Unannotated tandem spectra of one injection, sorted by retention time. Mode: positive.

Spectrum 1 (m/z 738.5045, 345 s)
738.5054	100
734.5392	32
694.1842	21
693.1057	25
687.4441	26
675.3328	27
667.0463	28
660.3170	32
647.1174	20
635.1228	25
614.7780	25
611.0033	23
576.3221	23
508.9630	25
454.8794	34
452.0685	36
451.2321	27
407.1475	27
394.2944	28
379.1081	25
358.7735	25
357.1863	32
357.1449	19
351.7780	19
327.1832	18
326.9028	25
312.0866	21
285.1812	25
275.0539	26
259.1779	21
243.1503	28
186.9116	21
183.1315	35
178.9801	23
168.0283	28
154.0903	29

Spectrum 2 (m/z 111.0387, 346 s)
109.0351	44
97.0281	100
92.9403	39
91.8969	23
88.0243	10
87.0043	37
79.0191	35

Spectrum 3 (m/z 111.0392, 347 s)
111.0370	36
109.5215	69
108.5313	58
108.5127	46
107.5148	56
99.5295	60
99.5102	100
98.5200	56
96.0047	46
90.5261	54

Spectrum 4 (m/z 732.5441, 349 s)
732.5418	96
730.4350	14
716.4984	18
701.6265	13
686.7675	13
675.8244	18
612.6808	17
601.0941	15
597.0119	15
541.3913	17
525.3461	14
514.9412	14
500.8117	14
485.0995	15
483.3410	16
441.2091	24
425.2631	17
423.0522	13
417.2336	14
388.9604	16
383.2146	20
366.1311	16
350.8246	14
349.2885	16
312.1432	23
293.2068	19
291.2129	36
281.2206	15
234.1700	17
233.1714	16
175.1352	50
163.0742	14
140.1174	17
118.9533	13
117.0905	100
90.0200	14

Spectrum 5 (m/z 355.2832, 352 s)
353.2527	50
340.3151	27
340.2821	36
339.2011	41
338.2609	16
337.2671	74
334.8947	20
331.2103	58
323.0293	19
321.2382	37
320.2983	5
318.1991	16
313.0148	39
295.0923	36
293.7313	40
288.9254	100
282.2784	31
281.2506	41
264.9644	34
263.2328	44
246.2229	43
245.2301	41
221.1460	67
213.1375	34
212.9025	22
212.1346	50
208.9616	40
190.9531	38
165.1625	18
158.0365	5
154.9331	38
124.1208	17
120.0856	24
96.0964	58
95.0823	94
90.9769	30

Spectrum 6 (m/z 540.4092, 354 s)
540.4170	57
532.3313	22
525.3716	29
524.3814	58
523.2932	27
521.3713	19
507.4867	31
503.3462	21
489.3206	43
445.2268	26
383.2263	17
377.2336	26
377.1795	22
375.8333	26
355.2132	21
339.9337	17
337.2708	25
331.2413	25
330.2579	20
329.1606	19
293.2170	20
274.2043	24
259.0118	17
255.1646	21
247.9321	20
233.1138	36
231.1270	25
217.1819	17
216.1665	22
215.1659	51
173.1226	28
159.1314	27
158.1240	23
157.1209	100
101.0919	29
99.0802	27

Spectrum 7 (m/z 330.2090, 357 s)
328.2595	16
324.1270	3
315.7145	6
313.2820	25
313.1807	45
311.8271	7
308.8084	10
298.6956	12
295.2220	24
295.1878	18
253.2154	6
251.2296	17
223.0746	16
219.8663	7
219.8206	10
219.7823	9
186.8357	31
167.0686	19
165.0577	26
151.1386	11
151.1117	28
149.0588	100
134.1098	18
105.0317	18
86.0529	24

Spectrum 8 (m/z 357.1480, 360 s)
357.1459	100
355.2826	27
355.1499	26
342.8946	13
337.2309	20
327.1874	32
313.1628	31
269.1911	35
267.0428	34
256.1565	4
234.1623	33
226.2093	21
213.1406	38
213.1058	15
193.1268	22
133.1058	24
123.1174	45

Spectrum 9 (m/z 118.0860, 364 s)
118.0847	100
82.0095	24

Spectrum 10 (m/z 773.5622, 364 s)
735.4562	31
718.2793	29
715.5251	34
701.5212	49
701.0158	29
694.0383	32
685.8821	28
654.2070	28
639.2432	33
634.7428	40
624.3085	37
615.1632	32
477.2808	35
468.7421	30
466.3436	29
425.3204	34
411.3343	28
408.3321	33
408.3011	30
407.3045	30
358.1491	35
347.1591	48
343.1520	35
331.8530	31
313.2821	26
291.2194	42
260.0302	30
233.1751	39
219.0874	32
190.1216	40
175.1384	56
159.1330	30
148.9786	51
117.0893	100
115.0784	30
80.9490	40

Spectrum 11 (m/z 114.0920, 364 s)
114.0896	100
102.5321	15
94.4567	25
80.4240	18

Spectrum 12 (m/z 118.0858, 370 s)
118.0858	100
87.0033	22

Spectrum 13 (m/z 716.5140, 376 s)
716.5107	46
700.4977	26
699.5323	16
681.4329	12
679.3587	14
599.3067	19
536.8448	13
510.1033	23
485.3272	15
421.2306	20
389.2859	13
375.2593	14
375.1861	16
371.1605	22
366.1424	24
365.1590	23
355.2132	19
343.1410	18
334.2329	18
333.2269	14
319.2141	18
273.0927	14
266.9159	20
261.0955	23
247.2033	20
247.1752	18
235.1640	15
222.2056	26
221.1549	14
218.1351	11
176.1328	19
163.0742	20
149.0951	17
134.0868	18
117.0853	18
101.0592	100

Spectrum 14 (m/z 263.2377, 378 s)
263.2404	100
245.2195	91
229.1066	26
219.2081	50
209.9975	55
189.1608	35
179.1799	32
149.1461	25
133.1086	59
119.0835	35
111.9040	25
109.1038	44
105.0332	27
101.0940	41
86.1028	35

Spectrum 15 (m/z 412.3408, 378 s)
412.3409	100
410.3271	9
394.3108	8
394.1964	11
393.3088	5
392.2726	8
390.4440	8
357.7017	6
355.2733	8
354.2834	20
353.3558	8
353.2725	33
351.2605	6
343.2222	8
333.3033	7
323.1938	4
310.3056	9
305.0612	5
291.1953	6
270.2512	14
269.2462	30
259.0503	9
251.2392	10
212.9838	8
211.0705	6
177.1580	7
173.0465	9
159.9919	8
125.1305	7
121.1030	8
117.0079	7
115.1126	7
114.0932	10
114.0529	8
111.0812	11
83.0878	8

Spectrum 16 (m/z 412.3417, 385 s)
412.3382	100
409.1478	8
394.3263	14
387.1393	20
372.1687	19
369.1956	16
355.1306	8
353.3160	11
351.2378	17
343.2218	10
335.2802	12
313.1272	12
311.2516	19
294.2015	6
287.2564	18
285.1915	16
277.2112	14
276.9431	15
271.2200	13
228.9620	23
214.9581	16
201.8646	15
199.0080	16
174.1359	17
173.0934	26
171.9811	2
144.1008	24
140.0656	21
114.0910	21
85.0364	16

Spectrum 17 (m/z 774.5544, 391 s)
774.5557	100
757.5205	17
707.3774	13
674.0269	13
587.8667	13
581.2964	21
550.3036	23
517.4476	16
499.9888	22
499.0735	17
483.3495	15
482.7859	17
475.1290	20
447.2801	13
439.1402	15
431.2278	16
417.1766	22
413.1747	19
413.0979	16
371.1576	20
355.2168	22
345.7012	30
343.2329	17
341.1699	13
334.2291	22
327.1402	20
304.8909	17
301.1501	16
276.1002	19
275.1826	15
217.1466	18
215.1796	19
207.1436	32
175.1316	19
115.0912	17
101.0605	46

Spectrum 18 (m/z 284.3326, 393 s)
284.3308	100
267.1887	18
267.1172	10
247.2066	17
219.2050	17
193.1929	10
179.1452	15
163.0792	4
121.9247	20
121.0941	20
109.0993	17

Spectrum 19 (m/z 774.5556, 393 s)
774.5521	100
771.4786	31
758.9683	23
713.1099	25
708.3455	31
694.5044	22
690.5024	27
631.9661	26
618.7726	28
578.0229	28
522.7521	27
514.3594	27
477.7803	40
469.3878	29
469.2112	27
453.1559	24
414.1886	24
413.1909	28
411.0803	29
407.2843	23
403.2264	25
391.2533	34
372.8294	33
363.2231	31
362.9542	34
350.8878	31
335.2184	21
321.2488	29
311.2640	27
307.1827	29
277.1715	31
234.1772	22
217.1452	64
159.1179	34
150.1334	25
101.0571	90

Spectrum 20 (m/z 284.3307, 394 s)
284.3291	100
266.2797	10
265.2491	10
247.2439	8
247.2189	11
247.1970	8
241.0688	6
212.0795	10
209.0880	9
195.1346	1
191.1811	12
190.2121	1
169.1564	10
167.1483	10
139.1472	9
139.1097	10
136.8935	1
121.1051	10
115.0757	13
97.0634	11
93.0669	4
80.9436	8

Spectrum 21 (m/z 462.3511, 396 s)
456.3097	24
449.7725	29
445.8308	29
445.3986	27
425.2096	32
415.8581	24
405.0967	28
403.2343	34
402.8073	24
376.2534	23
370.3768	37
352.2743	24
344.1949	29
324.2666	28
303.1371	25
291.2162	23
271.1219	26
257.1658	27
251.1980	28
234.1772	25
233.1714	57
231.1631	28
215.1388	28
210.9635	26
204.1532	26
193.1459	38
184.1850	30
177.0494	41
175.1337	36
167.1020	36
159.1355	30
153.9177	45
134.1143	28
118.0919	32
117.0906	100
99.0753	36

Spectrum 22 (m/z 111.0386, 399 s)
100.9521	27
100.1308	33
100.0155	100
97.0340	92
96.0067	81
91.0243	87
90.0672	8
88.0206	55
82.0203	35

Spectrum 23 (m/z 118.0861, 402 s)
118.0854	100
115.4262	25

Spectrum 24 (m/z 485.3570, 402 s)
480.3125	33
479.3227	81
477.8438	34
477.3663	71
476.8427	51
469.3274	39
468.8452	36
455.3250	36
408.3319	32
395.7131	40
393.2408	42
368.1459	52
353.2396	32
334.1927	32
333.1978	48
327.1971	34
314.2398	45
283.2109	34
275.1695	33
257.1881	48
252.1662	33
251.7150	34
200.1229	46
178.1223	46
177.1109	100
164.9836	42
155.1074	49
144.0746	33
133.0845	73
124.0764	39
120.0616	34
111.1167	32
102.0656	35
89.0577	95
89.0344	31
80.9490	31

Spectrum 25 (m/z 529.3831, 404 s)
527.4438	39
526.4125	50
526.3738	34
520.8575	52
509.3979	38
476.7683	72
466.1115	37
448.2393	47
444.0863	41
436.7730	64
428.7545	59
415.1691	37
413.2635	71
393.1665	53
369.8566	34
360.2286	33
359.2294	56
344.9438	38
341.2176	50
296.1961	62
283.2175	61
280.8772	42
266.2309	36
266.1628	61
245.1353	37
220.2127	41
205.1172	50
195.1096	52
177.1102	40
154.1965	45
147.0799	58
134.1005	33
133.0881	100
125.0348	55
121.1050	63
113.0592	47

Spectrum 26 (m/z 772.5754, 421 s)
772.5732	100
770.5510	11
767.2161	8
755.6309	10
755.5535	13
730.5420	13
655.3003	8
653.5153	13
644.3949	11
637.1237	9
563.2685	8
522.8200	10
515.1394	9
455.2104	10
453.2445	10
450.9283	9
425.3038	11
398.7876	10
296.8807	10
293.2101	8
292.2135	9
283.2577	10
268.2034	10
256.2325	8
235.7922	11
226.9391	10
215.1651	8
194.9347	12
183.2123	8
159.1429	13
157.1219	42
117.0885	13
116.0785	9
115.0759	13
100.0790	19
99.0773	8

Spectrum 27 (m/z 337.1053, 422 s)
337.1043	100
321.9296	9
319.2880	28
313.1377	26
281.9109	4
270.9647	4
263.1004	19
256.9267	23
235.0419	27
232.1373	13
187.1129	37
177.1631	25
151.0945	31

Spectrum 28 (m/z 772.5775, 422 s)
772.5735	100
771.0368	5
755.5383	9
716.4634	5
713.1629	6
658.7858	5
642.9224	5
577.9463	5
427.2987	5
426.1488	5
397.4114	6
389.2858	10
371.2481	6
349.2586	8
333.1978	5
331.2525	5
274.2206	8
267.1562	6
255.2249	5
251.1854	5
216.1643	6
215.1913	5
215.1613	21
175.1344	5
159.1320	7
158.9976	7
158.9650	7
158.1264	6
157.1481	6
157.1233	37
135.0992	7
117.0909	14
115.0732	16
101.0999	9
99.0796	20
97.0614	6

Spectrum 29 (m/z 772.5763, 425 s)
772.5770	100
771.0758	11
768.8583	10
757.5358	10
756.5525	9
676.1346	13
593.3891	11
573.3916	9
515.2599	20
467.3530	10
425.3328	8
350.2737	12
327.1908	11
309.2314	8
304.1799	10
302.3071	10
288.9167	10
284.2692	10
273.2111	9
256.2263	11
255.2315	17
235.9145	10
234.1712	13
233.1684	14
215.1693	10
206.9692	11
177.1050	10
175.1343	12
165.8837	10
158.1215	10
157.1219	45
133.0804	8
115.0735	10
107.9647	10
99.0971	10
99.0807	10

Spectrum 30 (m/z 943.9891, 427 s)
943.9947	82
943.9869	100
941.6069	23
940.6311	33
897.2219	20
896.0374	35
890.5890	32
872.5516	35
861.3369	19
806.3460	28
792.3682	44
769.1063	26
760.6726	31
717.5070	29
713.2906	21
708.3563	21
694.4573	28
675.1992	35
650.2471	24
621.9266	20
587.8622	26
560.3428	16
548.7009	22
547.3606	36
499.3669	27
495.0982	36
491.3279	27
478.3672	35
472.2304	36
471.2270	24
405.2569	20
386.2404	32
346.8962	36
285.1714	32
265.1650	26
225.0416	32

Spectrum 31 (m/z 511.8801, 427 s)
510.2694	17
509.3089	22
465.3310	21
445.2435	17
424.3248	17
395.2586	23
389.3134	23
381.0462	25
376.2728	20
371.2344	20
369.1766	23
349.2661	18
314.7617	23
312.3047	23
295.2357	19
292.2307	22
291.2131	21
287.1791	25
250.8705	20
244.9238	19
234.1803	25
233.1837	30
233.0713	24
229.1186	31
228.1297	17
202.1020	31
186.1218	26
175.1323	100
118.0941	23
117.1154	22
117.0902	34
99.0793	23
89.0569	18

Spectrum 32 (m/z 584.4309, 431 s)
584.4368	100
581.3636	15
569.4283	14
567.4566	18
552.7968	24
547.3972	16
515.2659	17
486.2560	17
443.3034	14
394.2908	14
342.8574	16
322.9292	19
317.2388	16
315.1885	21
302.2240	14
297.2475	13
294.2186	16
291.2188	14
283.2009	12
273.8981	14
255.2364	22
231.1964	23
231.1209	25
221.8590	18
221.1873	17
209.1196	19
205.1457	17
177.1079	19
176.8088	14
173.1562	13
167.1072	17
158.9675	14
115.1115	36
104.0555	17
101.0919	18
89.0588	22

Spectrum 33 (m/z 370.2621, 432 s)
368.4170	47
368.1728	43
366.1844	44
355.2582	21
353.2415	57
351.2827	28
346.1635	36
346.1340	44
325.3311	75
324.3251	100
323.0615	32
305.1931	29
303.1857	49
293.1762	47
290.9747	6
290.3048	66
273.2801	42
267.2928	46
255.0599	24
239.0515	50
233.1533	55
211.2322	40
210.2222	6
187.1130	45
172.9942	65
141.1689	55
126.0885	19
113.1418	39
105.0393	42
101.0600	69
85.1058	44

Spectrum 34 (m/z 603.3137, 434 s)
603.3113	100
601.4229	14
601.3959	8
598.2510	13
588.3539	14
587.6790	10
585.0314	10
583.4266	11
579.8405	10
525.3506	10
490.3501	12
484.3948	11
483.3890	13
483.3480	9
469.1338	10
418.6844	14
410.8949	9
406.3180	11
397.3521	8
397.2491	13
387.2060	11
334.2038	10
317.8588	10
291.2121	10
285.1378	13
273.1782	9
269.0996	9
267.1465	14
267.0880	10
243.1537	13
175.1211	10
169.0143	12
140.0656	14
117.0487	9
88.9988	11
85.0985	17

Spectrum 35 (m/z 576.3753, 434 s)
573.1487	30
538.3658	42
532.7396	42
521.3713	32
517.6966	35
507.1353	39
498.4269	36
497.4337	37
496.4247	100
479.4017	33
435.3701	35
397.1975	29
372.9293	34
358.1528	36
355.2956	38
349.2141	41
319.0685	48
305.1826	30
300.3195	36
293.2136	30
286.2769	41
285.2889	49
283.1708	30
249.1261	30
239.1467	37
221.1401	33
217.0735	53
200.9365	29
197.2285	33
173.0778	33
164.1039	36
155.1039	47
135.1177	41
112.9536	53
89.0550	40
87.0405	36

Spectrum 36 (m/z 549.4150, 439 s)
543.8611	60
542.4092	42
541.9152	34
541.4055	33
540.8989	39
528.4900	30
528.2067	27
503.3729	32
501.8506	28
449.7725	32
358.2694	37
350.2699	47
331.2448	35
329.2399	28
300.7364	29
293.2272	38
291.2110	52
273.1800	40
270.7063	31
262.1914	40
244.1669	27
233.1845	45
221.1474	36
213.1636	32
208.1233	34
205.2027	34
199.1263	35
186.1230	30
175.1342	98
147.1161	31
142.1246	27
135.0923	31
131.0722	32
117.1072	34
117.0906	100
108.0845	36

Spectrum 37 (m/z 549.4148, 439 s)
544.3743	28
541.3984	27
540.9012	25
532.9141	24
514.3731	27
513.3547	25
504.3325	23
501.8311	25
499.8514	24
487.3176	33
471.3842	26
450.7725	27
407.3687	22
407.3123	25
389.2449	37
387.2687	23
320.7503	26
302.2035	28
270.6997	25
257.1819	24
244.1663	26
233.1708	64
221.1313	23
217.1849	25
215.1461	24
213.1695	26
204.1520	25
193.1957	31
186.1253	23
175.1317	73
166.1347	33
155.1014	22
117.0914	100
102.0677	23
101.0940	23
81.0301	24

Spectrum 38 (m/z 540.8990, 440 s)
538.4260	40
535.3951	30
534.8839	70
472.2997	31
437.2762	45
436.7806	35
416.7953	43
401.2690	35
342.1953	31
320.2379	34
291.2149	35
274.1714	41
266.1792	37
262.1986	38
251.1824	34
242.1845	42
237.1589	34
235.1793	30
233.1793	31
221.1372	33
217.0062	33
213.1637	44
204.1505	31
199.1259	30
186.1205	38
176.0194	34
175.1306	64
136.8889	52
135.0854	33
133.0858	54
124.0787	34
117.0889	100
115.9630	35
115.0720	30
81.0313	37
77.0602	31

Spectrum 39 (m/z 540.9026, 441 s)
540.8965	28
493.8030	35
483.3629	34
481.2498	40
479.2154	31
438.7780	30
431.2321	33
424.3207	29
407.2938	36
329.1931	31
295.6867	31
291.2165	30
288.9200	29
283.2712	28
281.2006	30
271.1121	32
262.1952	34
245.0669	27
233.1746	72
232.1284	30
231.1572	31
219.1256	31
215.1447	35
213.2152	32
210.9116	28
204.1499	36
191.1042	39
178.9165	31
176.0985	29
175.1321	87
169.0143	29
165.1624	32
133.0864	40
117.0877	100
101.0948	35
75.0406	29

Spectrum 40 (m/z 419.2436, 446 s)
417.3443	34
396.1762	27
395.2113	7
367.2047	28
365.3291	22
353.2585	36
341.2950	30
340.2897	23
339.3304	20
339.2866	100
338.2390	35
333.2162	29
304.2563	32
279.1875	29
243.1631	28
243.1073	34
227.1969	25
203.8751	33
201.1706	15
184.8845	12
170.1275	25
121.0636	37

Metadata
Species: Homo sapiens
Mass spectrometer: maXis
Treatment: personal products resumed
Time: week 9
Material: skin swab, Armpit
Method: C18 positive ESI, maXis Q-TOF
Clinical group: healthy
Dataset: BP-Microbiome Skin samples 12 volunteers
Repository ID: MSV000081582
